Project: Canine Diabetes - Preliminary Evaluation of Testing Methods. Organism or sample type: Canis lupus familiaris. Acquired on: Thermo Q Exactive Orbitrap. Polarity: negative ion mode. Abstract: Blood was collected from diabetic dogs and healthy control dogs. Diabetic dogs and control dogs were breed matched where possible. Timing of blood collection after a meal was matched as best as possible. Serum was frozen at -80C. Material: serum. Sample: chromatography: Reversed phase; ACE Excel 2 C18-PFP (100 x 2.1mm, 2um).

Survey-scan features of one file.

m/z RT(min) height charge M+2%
123.0564 14.68 8.7e4 - -
159.0674 14.68 8.3e4 - -
150.0672 14.68 7.4e4 - -
147.0675 14.68 6.9e4 - -
138.0672 14.68 6.8e4 - -
92.0250 14.68 3.0e5 - -
131.0363 14.68 3.0e5 - -
130.0410 14.68 2.9e5 1 -
136.0515 14.68 2.2e5 - -
120.0567 14.68 2.2e5 - -
122.0360 14.68 2.1e5 - -
157.0518 14.68 2.0e5 - -
134.0360 14.68 1.7e5 - -
132.0566 14.68 1.6e5 - -
118.0410 14.68 1.3e5 - -
205.9372 14.68 1.2e5 - -
121.0520 14.68 1.2e5 - -
149.0467 14.68 1.2e5 - -
90.0093 14.68 1.1e5 - -
107.0250 14.68 1.0e5 - -
175.0624 14.68 9.3e4 - -
104.0252 14.68 8.9e4 - -
171.0674 14.68 8.6e4 - -
108.0202 14.68 8.5e4 - -
172.0628 14.68 7.4e4 - -
89.0240 14.69 1.0e5 - -
205.9662 14.70 1.1e5 - -
186.0785 14.70 6.9e4 - -
299.2591 14.73 1.3e5 1 -
464.3146 14.74 1.5e5 1 -
594.3777 14.74 2.4e5 - -
595.3805 14.76 7.8e4 - -
148.0516 14.79 1.4e5 - -
171.0674 14.79 9.3e4 - -
104.0252 14.79 8.0e4 - -
509.1238 14.81 8.1e4 - -
165.0407 14.82 1.8e5 - -
223.0279 14.82 8.1e4 - -
240.0594 14.82 1.2e5 - -
345.1856 14.84 7.3e4 - -
155.8656 14.84 1.2e5 - -
80.9743 14.85 1.0e5 - -
636.3906 14.88 2.6e5 - -
116.9635 14.88 1.2e5 - -
637.3936 14.89 9.6e4 - -
339.1995 14.90 1.8e5 - -
99.9254 14.92 3.0e5 - -
199.8508 14.93 1.1e5 - -
104.0252 14.93 8.3e4 - -
150.0671 14.93 8.0e4 - -
554.3825 14.96 9.3e4 - -
297.2431 14.96 7.8e4 - -
249.1495 14.97 7.3e4 1 -
212.9107 14.98 1.1e5 - -
153.8684 14.99 1.8e5 - -
99.9254 15.00 3.0e5 - -
197.8078 15.00 8.0e4 - -
117.0598 15.00 1.1e5 - -
186.0784 15.00 7.9e4 - -
116.7954 15.01 1.0e5 - -
138.0671 15.01 7.3e4 - -
92.0250 15.04 3.1e5 - -
582.3769 15.04 7.2e4 1 -
157.0518 15.06 1.6e5 - -
99.9254 15.06 3.0e5 - -
297.2432 15.08 8.6e4 - -
104.0252 15.09 7.9e4 - -
271.2278 15.09 1.8e5 1 -
269.2119 15.13 8.5e4 - -
92.0250 15.14 4.6e5 1 -
91.0297 15.14 1.2e5 - -
90.0093 15.14 9.9e4 - -
104.0252 15.14 8.0e4 - -
130.0410 15.14 2.7e5 - -
122.0360 15.14 2.0e5 - -
133.0519 15.14 1.4e5 - -
118.0409 15.14 1.4e5 - -
148.0516 15.14 1.2e5 - -
107.0250 15.14 1.1e5 - -
149.0466 15.14 8.6e4 - -
159.0676 15.14 8.4e4 - -
108.0202 15.14 8.3e4 - -
147.0675 15.14 7.1e4 - -
186.0783 15.14 6.9e4 - -
694.4306 15.15 8.0e4 - -
99.9254 15.16 3.0e5 - -
116.9636 15.17 1.2e5 - -
922.5789 15.20 1.7e5 - -
90.0093 15.20 7.6e4 - -
112.9987 15.22 9.7e4 - -
874.5610 15.22 9.9e4 - -
117.0600 15.23 1.3e5 1 -
116.7949 15.24 1.1e5 - -
846.5632 15.24 7.0e4 - -
116.7981 15.24 9.9e4 - -
117.0625 15.24 8.8e4 - -
582.3772 15.24 1.2e5 1 -
109.0406 15.25 5.1e5 1 -
138.0672 15.25 7.8e4 - -
150.0671 15.25 7.0e4 - -
